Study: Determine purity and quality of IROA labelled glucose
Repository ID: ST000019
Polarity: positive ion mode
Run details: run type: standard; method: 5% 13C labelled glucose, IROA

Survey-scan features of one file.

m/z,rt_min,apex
151.064,7.58,1.8e5
126.990,7.58,1.4e5
110.017,7.58,1.3e5
153.993,7.59,1.5e5
129.055,7.59,5.9e5
156.991,7.59,3.8e5
143.549,7.60,1.4e5
117.139,7.61,1.4e5
125.964,7.61,1.3e5
136.112,7.61,1.3e5
146.063,7.61,2.6e5
221.074,7.61,1.8e5
159.100,7.61,1.4e5
196.154,7.61,1.3e5
293.243,7.61,1.3e5
145.069,7.62,1.3e5
177.127,7.62,1.3e5
163.097,7.62,1.3e5
252.157,7.62,2.2e5
251.185,7.63,5.6e5
136.105,7.63,1.3e5
185.190,7.63,1.3e5
296.243,7.64,5.0e5
253.143,7.64,1.6e5
273.167,7.64,7.4e5
166.061,7.64,1.3e5
129.055,7.66,6.1e5
252.217,7.66,4.2e5
151.064,7.66,1.6e5
361.191,7.67,1.3e5
155.991,7.67,1.3e5
197.993,7.67,1.5e5
90.009,7.67,1.3e5
163.998,7.68,1.3e5
87.081,7.69,1.3e5
146.063,7.69,2.6e5
103.039,7.70,2.0e5
177.091,7.70,1.5e5
99.014,7.71,3.7e5
123.064,7.71,2.2e5
249.185,7.71,1.3e5
149.045,7.72,2.2e5
190.071,7.72,1.9e5
112.112,7.72,1.5e5
91.025,7.72,1.4e5
253.180,7.73,1.5e5
163.097,7.73,1.4e5
143.070,7.73,1.3e5
156.552,7.74,1.4e5
142.040,7.74,1.3e5
146.062,7.74,2.3e5
207.159,7.74,2.1e5
73.532,7.74,1.4e5
132.035,7.75,1.5e5
118.049,7.75,1.5e5
236.113,7.75,1.3e5
217.159,7.76,1.4e5
129.055,7.76,5.6e5
182.190,7.76,1.9e5
100.040,7.76,1.4e5
123.049,7.77,1.0e6
146.063,7.77,2.6e5
146.072,7.77,1.3e5
103.039,7.78,2.1e5
153.993,7.79,1.5e5
212.111,7.79,1.5e5
264.181,7.79,3.0e5
102.031,7.80,2.0e5
610.185,7.80,1.4e5
102.038,7.80,1.3e5
262.165,7.80,1.5e5
205.090,7.80,1.3e5
151.064,7.81,1.7e5
110.009,7.81,1.3e5
146.063,7.82,2.3e5
290.232,7.82,1.4e5
116.107,7.82,2.3e5
136.112,7.82,1.4e5
143.549,7.82,1.4e5
163.998,7.82,1.3e5
99.014,7.83,4.2e5
140.115,7.83,1.4e5
103.039,7.83,1.9e5
152.016,7.83,1.8e5
136.105,7.83,1.5e5
100.040,7.83,1.4e5
129.055,7.84,5.6e5
73.532,7.84,1.7e5
163.060,7.84,1.3e5
128.071,7.86,1.4e5
103.039,7.87,1.9e5
145.086,7.87,1.3e5
417.110,7.87,1.3e5
241.120,7.87,1.3e5
165.086,7.87,1.4e5
99.014,7.88,4.5e5
236.113,7.88,1.3e5
393.291,7.89,1.3e5
100.087,7.89,2.2e5
153.993,7.89,1.6e5
117.139,7.89,1.5e5
129.055,7.90,5.2e5
209.194,7.90,1.5e5
146.053,7.90,1.4e5
110.009,7.90,1.3e5
150.037,7.90,1.3e5
152.016,7.90,1.3e5
227.164,7.91,2.1e5
321.131,7.92,2.1e5
190.090,7.92,1.8e5
177.091,7.92,1.5e5
103.039,7.92,2.0e5
146.062,7.93,2.6e5
144.043,7.94,1.4e5
103.039,7.94,1.8e5
151.039,7.95,1.4e5
126.990,7.95,1.3e5
152.115,7.95,1.4e5
610.185,7.95,1.4e5
90.009,7.96,1.6e5
136.076,7.96,1.6e5
149.030,7.96,1.3e5
128.042,7.96,1.4e5
99.014,7.97,3.8e5
97.102,7.98,1.3e5
145.086,7.98,1.3e5
240.181,7.98,1.3e5
194.118,7.99,3.9e5
255.159,7.99,2.3e5
251.095,7.99,1.9e5
179.143,7.99,1.5e5
186.076,7.99,1.4e5
171.174,7.99,1.4e5
90.507,8.00,2.9e5
151.065,8.00,1.3e5
103.039,8.01,2.0e5
250.201,8.02,1.5e5
110.009,8.02,1.3e5
164.136,8.04,2.6e5
148.035,8.04,1.6e5
116.053,8.04,1.3e5
185.115,8.05,8.9e5
129.055,8.05,5.9e5
90.009,8.05,1.4e5
172.170,8.05,1.3e5
128.071,8.05,1.3e5
216.159,8.05,1.3e5
239.105,8.06,1.3e5
146.063,8.06,2.9e5
143.549,8.06,1.4e5
252.157,8.07,2.0e5
182.029,8.07,1.4e5
112.076,8.07,1.4e5
132.083,8.07,1.6e5
159.100,8.08,1.5e5
132.035,8.08,1.4e5
103.039,8.08,2.0e5
232.149,8.10,1.4e5
223.110,8.11,1.8e5
205.090,8.11,1.3e5
254.071,8.11,1.5e5
88.079,8.11,1.4e5
184.486,8.13,1.9e5
116.053,8.13,1.3e5
140.115,8.13,1.3e5
129.055,8.14,5.4e5
145.086,8.15,1.3e5
103.039,8.15,2.0e5
253.180,8.15,1.5e5
99.014,8.16,4.3e5
191.164,8.16,1.6e5
233.967,8.16,1.5e5
100.040,8.16,1.4e5
151.064,8.17,1.7e5
110.017,8.17,1.3e5
118.049,8.18,1.3e5
193.100,8.18,1.3e5
88.079,8.18,1.3e5
123.046,8.19,1.7e5
610.185,8.19,1.4e5
149.030,8.19,1.3e5
90.009,8.20,1.4e5
199.206,8.20,1.3e5
129.055,8.21,5.6e5
145.142,8.21,1.3e5
212.111,8.22,1.4e5
88.079,8.22,1.3e5
73.532,8.22,1.7e5
166.991,8.22,1.5e5
102.024,8.22,1.5e5
236.113,8.22,1.3e5
129.055,8.23,5.1e5
183.138,8.23,3.8e5
173.543,8.24,1.8e5
163.060,8.24,1.4e5
193.086,8.24,1.9e5
610.185,8.26,1.4e5
146.063,8.26,3.2e5
152.115,8.27,1.4e5
153.993,8.27,1.7e5
136.105,8.27,1.3e5
308.207,8.28,3.7e5
143.070,8.28,1.4e5
129.055,8.28,5.2e5
285.131,8.28,1.7e5
151.065,8.28,1.3e5
332.207,8.29,2.7e5
126.990,8.29,1.5e5
140.115,8.29,1.3e5
116.144,8.29,1.3e5
114.128,8.29,1.3e5
152.016,8.31,1.4e5
194.111,8.31,1.4e5
148.026,8.31,1.3e5
159.100,8.31,1.3e5
105.070,8.31,1.3e5
110.024,8.32,1.4e5
163.097,8.32,1.5e5
117.139,8.33,1.3e5
112.520,8.34,1.4e5
100.040,8.34,1.4e5
171.102,8.35,3.0e5
189.112,8.36,1.8e5
103.039,8.37,1.9e5
253.180,8.37,1.3e5
172.133,8.37,2.8e5
212.111,8.37,1.5e5
155.060,8.37,1.4e5
223.169,8.38,1.4e5
291.228,8.38,3.3e5
250.141,8.38,1.8e5
268.152,8.38,1.6e5
249.185,8.39,1.6e5
110.009,8.39,1.3e5
136.112,8.39,1.3e5
185.190,8.40,1.3e5
150.037,8.40,1.3e5
253.143,8.41,1.4e5
145.069,8.41,1.3e5
166.991,8.41,1.4e5
196.009,8.41,1.3e5
99.056,8.42,6.0e5
211.110,8.42,3.3e5
123.046,8.42,1.6e5
299.126,8.42,1.5e5
217.159,8.42,1.5e5
97.102,8.42,1.4e5
181.159,8.42,1.4e5
132.083,8.44,1.4e5
94.066,8.45,5.4e5
219.138,8.45,1.5e5
177.091,8.45,1.4e5
99.014,8.45,3.7e5
146.053,8.45,1.4e5
233.967,8.45,1.4e5
253.180,8.45,1.3e5
110.024,8.45,1.3e5
158.986,8.46,1.6e5
136.076,8.46,1.5e5
236.113,8.46,1.5e5
91.025,8.46,1.4e5
151.065,8.47,1.4e5
136.112,8.47,1.4e5
133.086,8.47,1.3e5
118.049,8.47,1.3e5
184.486,8.47,1.6e5
200.972,8.47,1.4e5
110.009,8.47,1.3e5
144.043,8.48,1.3e5
156.552,8.48,1.3e5
114.128,8.48,1.3e5
88.510,8.49,1.3e5
73.532,8.50,1.6e5
100.040,8.50,1.3e5
271.140,8.50,1.3e5
207.159,8.51,2.9e5
252.217,8.51,4.3e5
145.086,8.51,1.4e5
181.159,8.52,1.3e5
83.050,8.52,1.4e5
177.127,8.53,2.1e5
254.071,8.53,1.7e5
99.014,8.54,3.7e5
148.026,8.54,1.3e5
132.035,8.54,1.4e5
232.149,8.55,1.3e5
139.039,8.55,1.3e5
165.086,8.56,1.3e5
181.086,8.57,1.6e5
129.055,8.57,5.7e5
185.190,8.57,1.4e5
153.030,8.58,3.4e5
88.510,8.58,1.3e5
146.072,8.59,1.4e5
151.065,8.59,1.3e5
105.034,8.59,1.5e5
253.180,8.60,1.3e5
116.144,8.60,1.3e5
110.009,8.61,1.5e5
159.100,8.61,1.5e5
166.991,8.61,1.4e5
152.947,8.62,1.3e5
146.062,8.63,2.4e5
126.990,8.63,1.4e5
142.098,8.63,1.3e5
156.552,8.63,1.6e5
74.069,8.63,1.5e5
222.206,8.64,1.7e5
253.143,8.64,1.6e5
186.149,8.64,1.4e5
165.055,8.65,1.9e5
146.062,8.65,2.6e5
132.035,8.66,1.6e5
110.024,8.66,1.4e5
205.090,8.67,1.5e5
146.053,8.67,1.3e5
145.086,8.67,1.5e5
88.510,8.68,1.5e5
186.009,8.68,1.4e5
146.062,8.68,3.1e5
291.228,8.68,1.9e5
365.154,8.68,1.3e5
129.055,8.70,5.8e5
228.136,8.70,4.2e5
184.081,8.70,2.0e5
155.047,8.70,2.4e5
268.152,8.70,1.3e5
205.060,8.71,1.3e5
197.154,8.72,3.2e5
232.149,8.72,1.3e5
75.045,8.72,1.4e5
102.038,8.73,1.6e5
299.126,8.73,1.5e5
148.035,8.74,1.5e5
171.099,8.74,2.3e5
331.209,8.74,1.5e5
136.076,8.74,1.4e5
143.070,8.74,1.3e5
186.076,8.74,1.3e5
186.185,8.75,1.6e5
158.986,8.75,1.3e5
146.980,8.76,4.3e5
188.062,8.76,1.5e5
146.063,8.76,2.4e5
136.105,8.77,1.5e5
73.077,8.77,3.3e5
144.043,8.77,1.5e5
100.087,8.78,1.7e5
90.009,8.79,1.6e5
149.030,8.79,1.3e5
103.039,8.79,1.8e5
184.485,8.79,1.3e5
110.009,8.80,1.6e5
197.993,8.80,1.3e5
232.149,8.81,1.3e5
146.063,8.81,2.8e5
140.115,8.83,1.5e5
162.002,8.83,1.4e5
178.159,8.83,1.3e5
166.991,8.83,1.5e5
181.159,8.83,1.3e5
282.228,8.84,2.8e5
88.510,8.84,1.4e5
159.138,8.84,1.6e5
143.549,8.84,1.4e5
193.086,8.84,1.4e5
73.532,8.84,1.4e5
199.130,8.85,9.7e5
413.266,8.85,2.7e5
176.139,8.85,1.5e5
223.210,8.86,1.5e5
163.097,8.86,1.5e5
99.014,8.86,4.0e5
169.086,8.86,1.4e5
194.175,8.87,1.8e5
117.074,8.87,1.5e5
249.185,8.87,1.6e5
158.986,8.89,1.3e5
148.026,8.89,1.3e5
118.049,8.89,1.3e5
200.972,8.90,1.3e5
227.164,8.90,2.0e5
132.035,8.90,1.6e5
217.159,8.90,1.5e5
166.991,8.90,1.5e5
83.050,8.91,1.6e5
126.990,8.91,1.3e5
108.081,8.92,2.3e5
90.977,8.93,2.0e5
144.982,8.94,9.3e5
146.063,8.94,2.8e5
277.180,8.94,2.1e5
221.074,8.94,1.7e5
284.153,8.94,1.7e5
195.138,8.94,1.4e5
186.076,8.94,1.4e5
150.037,8.94,1.3e5
225.185,8.94,1.3e5
445.120,8.95,1.4e5
129.055,8.96,5.6e5
